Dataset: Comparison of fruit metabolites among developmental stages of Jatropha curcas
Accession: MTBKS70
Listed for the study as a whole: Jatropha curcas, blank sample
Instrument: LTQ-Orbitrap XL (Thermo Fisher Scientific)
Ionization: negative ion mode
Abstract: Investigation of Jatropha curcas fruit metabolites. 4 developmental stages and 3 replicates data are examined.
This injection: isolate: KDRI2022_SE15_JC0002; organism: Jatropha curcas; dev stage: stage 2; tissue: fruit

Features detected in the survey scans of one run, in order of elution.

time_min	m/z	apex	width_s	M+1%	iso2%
19.97	387.165	1.5e5	9	-	-
19.97	665.062	1.2e5	11	40	-
19.97	357.214	1.1e5	6	-	-
20.00	566.043	3.0e5	9	52	-
20.00	315.072	2.6e5	9	-	-
20.00	639.111	2.3e5	9	41	-
20.00	952.243	1.9e5	11	34	-
20.02	798.217	3.7e5	18	46	-
20.02	337.150	2.3e5	8	-	-
20.02	639.155	2.3e5	11	29	-
20.02	669.077	2.1e5	16	29	50
20.02	511.239	1.9e5	8	-	-
20.05	1001.109	2.7e5	13	48	21
20.05	523.202	1.7e5	10	29	-
20.05	485.085	1.4e5	20	34	-
20.05	289.071	1.1e5	5	-	-
20.08	1146.688	2.5e5	31	-	-
20.08	625.140	2.4e5	8	-	-
20.08	671.145	1.6e5	7	-	-
20.08	960.579	1.4e5	18	-	-
20.08	485.041	1.0e5	16	-	-
20.11	484.038	7.4e5	19	49	-
20.11	987.094	3.6e5	22	48	16
20.11	509.223	2.8e5	10	29	-
20.11	601.234	2.8e5	9	-	-
20.11	876.328	2.1e5	63	-	-
20.11	173.045	2.0e5	12	-	-
20.11	559.036	1.9e5	18	-	-
20.11	645.054	1.7e5	10	90	-
20.11	1291.114	1.5e5	10	50	-
20.11	585.017	1.3e5	18	39	-
20.11	1005.059	1.3e5	18	-	-
20.11	787.208	1.0e5	9	-	-
20.14	425.072	5.9e5	9	20	-
20.14	1163.068	2.9e5	12	51	-
20.14	438.931	1.8e5	31	-	-
20.14	596.116	1.6e5	11	92	-
20.14	660.397	1.5e5	30	27	-
20.14	395.111	1.4e5	30	-	-
20.14	647.051	1.4e5	20	48	-
20.14	384.078	1.3e5	30	-	-
20.14	1318.193	1.2e5	21	65	-
20.14	581.030	1.1e5	12	63	-
20.17	165.019	2.0e5	11	-	-
20.17	257.139	1.8e5	9	-	-
20.17	539.212	1.6e5	9	-	-
20.17	960.078	1.1e5	22	81	-
20.17	603.105	1.1e5	21	-	-
20.20	741.129	2.1e5	11	33	-
20.20	1053.085	1.5e5	13	80	-
20.20	916.177	1.5e5	9	38	-
20.20	1179.431	1.3e5	31	-	-
20.20	365.181	1.0e5	7	-	-
20.23	1137.088	1.0e6	13	62	19
20.23	933.061	5.8e5	21	62	18
20.23	801.078	4.9e5	20	44	-
20.23	568.041	4.1e5	9	57	-
20.23	777.085	2.3e5	13	71	-
20.23	883.065	1.0e5	22	79	-
20.23	892.069	1.0e5	16	77	-
20.26	379.160	3.3e5	9	-	-
20.26	1131.089	1.4e5	15	118	-
20.29	1047.085	3.1e5	20	97	-
20.29	403.160	2.1e5	9	-	-
20.29	300.999	1.5e5	27	-	-
20.29	783.067	1.4e5	16	34	-
20.29	577.134	1.1e5	7	-	-
20.29	452.532	1.1e5	15	-	-
20.29	569.186	1.1e5	7	-	-
20.29	283.085	1.1e5	7	-	-
20.32	816.060	4.1e5	23	28	-
20.32	1038.081	3.6e5	13	93	-
20.32	511.239	1.4e5	11	-	-
20.32	391.030	1.1e5	18	59	-
20.35	1125.591	5.1e5	11	37	-
20.35	672.025	2.5e5	14	66	-
20.35	970.574	2.2e5	9	32	-
20.35	580.029	2.2e5	20	57	-
20.35	1116.084	2.2e5	9	100	-
20.35	1110.086	1.6e5	13	-	-
20.35	961.068	1.3e5	11	82	-
20.35	166.998	1.2e5	20	-	-
20.35	663.020	1.2e5	13	94	-
20.35	971.069	1.1e5	9	62	-
20.35	764.269	1.0e5	9	-	-
20.38	831.088	8.8e5	14	38	13
20.38	617.114	2.4e5	12	23	-
20.38	1114.086	2.2e5	9	119	-
20.38	452.030	2.2e5	27	-	-
20.38	736.596	1.8e5	13	62	-
20.38	457.022	1.6e5	11	32	-
20.38	571.024	1.3e5	11	59	-
20.38	1448.788	1.1e5	28	-	-
20.38	1474.199	1.1e5	11	64	-
20.38	851.034	1.0e5	21	53	-
20.41	797.046	5.2e5	38	37	12
20.41	1164.166	1.8e5	20	-	-
20.41	407.025	1.7e5	27	-	-
20.41	963.071	1.1e5	24	-	-
20.44	744.377	3.6e5	8	32	-
20.44	981.083	3.5e5	29	49	-
20.44	507.171	2.0e5	9	-	-
20.44	477.160	1.6e5	10	-	-
20.44	453.038	1.2e5	14	-	-
20.47	997.078	3.6e5	15	44	-
20.47	433.207	1.6e5	8	-	-
20.49	742.285	4.5e5	10	39	-
20.49	429.153	3.8e5	11	19	33
20.49	613.145	3.1e5	10	32	76
20.49	393.176	2.7e5	10	23	-
20.49	1263.157	2.5e5	11	62	-
20.49	153.019	2.4e5	12	-	-
20.49	351.035	1.5e5	11	-	-
20.52	1343.793	5.2e5	6	-	-
20.52	357.061	3.6e5	11	21	-
20.52	1447.235	2.2e5	8	147	-
20.52	537.088	1.5e5	10	-	-
20.52	631.129	1.3e5	11	-	-
20.52	923.132	1.1e5	10	63	-
20.52	1399.174	1.0e5	13	87	44
20.55	327.051	6.1e5	11	17	-
20.55	1244.301	3.1e5	8	52	25
20.55	999.138	3.1e5	10	95	-
20.55	510.088	2.7e5	11	21	-
20.55	483.069	2.7e5	11	22	-
20.55	1223.188	2.6e5	8	106	-
20.55	588.098	2.4e5	10	28	-
20.55	581.114	1.8e5	11	-	-
20.55	787.600	1.4e5	8	-	-
20.55	447.107	1.3e5	13	33	-
20.55	891.197	1.3e5	8	-	-
20.55	429.082	1.3e5	13	-	-
20.57	563.049	9.5e5	8	45	-
20.57	796.201	7.1e5	13	40	11
20.57	1047.202	1.6e5	8	52	-
20.57	1128.109	1.6e5	10	54	-
20.57	330.203	1.1e5	8	-	-
20.57	1011.146	1.1e5	8	-	-
20.57	799.134	1.1e5	11	-	-
20.57	447.074	1.0e5	15	-	-
20.60	1106.092	4.5e5	24	21	-
20.60	601.234	1.6e5	10	-	-
20.60	372.214	1.3e5	8	-	-
20.63	599.103	5.2e5	8	33	-
20.63	733.161	1.4e5	10	-	-
20.63	490.038	1.4e5	25	53	-
20.63	1035.026	1.2e5	34	-	-
20.66	394.107	6.8e5	21	-	-
20.66	697.210	6.0e5	16	-	-
20.66	349.105	5.7e5	35	-	-
20.66	568.070	5.6e5	19	32	64
20.66	875.325	5.2e5	62	-	-
20.66	905.176	2.8e5	10	51	-
20.66	440.928	2.5e5	19	19	43
20.66	983.099	2.3e5	13	34	-
20.66	1178.428	2.2e5	15	-	-
20.66	925.093	1.9e5	16	47	-
20.66	585.051	1.6e5	15	-	-
20.66	350.098	1.5e5	26	-	-
20.66	1319.648	1.3e5	19	-	-
20.66	1165.167	1.2e5	13	-	-
20.66	1109.094	1.2e5	23	-	-
20.66	333.025	1.1e5	8	-	-
20.68	509.223	5.5e5	10	21	-
20.68	528.164	2.5e5	17	27	-
20.68	475.534	2.0e5	12	-	-
20.68	999.095	1.7e5	29	43	-
20.68	737.171	1.6e5	8	-	-
20.68	1028.066	1.1e5	32	-	-
20.68	983.063	1.0e5	16	-	-
20.71	577.134	4.7e5	9	30	-
20.71	623.139	1.9e5	7	-	-
20.71	542.534	1.4e5	28	-	-
20.71	479.249	1.4e5	7	-	-
20.71	853.090	1.3e5	12	78	-
20.71	672.219	1.2e5	11	-	-
20.71	1448.786	1.1e5	16	71	47
20.71	391.160	1.0e5	7	-	-
20.71	462.043	1.0e5	14	-	-
20.74	461.165	7.3e5	9	19	-
20.74	643.056	6.9e5	21	31	-
20.74	1261.104	5.9e5	11	55	24
20.74	1001.109	5.7e5	12	38	17
20.74	630.048	4.2e5	12	62	-
20.74	698.214	2.1e5	17	17	-
20.74	559.035	1.7e5	11	45	-
20.74	1119.078	1.5e5	14	44	-
20.74	287.149	1.1e5	7	-	-
20.74	415.160	1.0e5	9	-	-
20.77	801.078	5.4e5	19	35	12
20.77	1134.084	2.0e5	11	100	-
20.77	401.022	1.1e5	19	-	-
20.80	451.087	9.6e5	9	21	-
20.80	1147.073	6.8e5	14	49	14
20.80	307.139	6.5e5	9	11	-
20.80	1087.052	3.8e5	16	48	21
20.80	300.192	3.2e5	7	-	-
20.80	564.027	2.9e5	16	62	-
20.80	1156.077	2.2e5	11	96	-
20.80	600.026	2.0e5	11	48	-
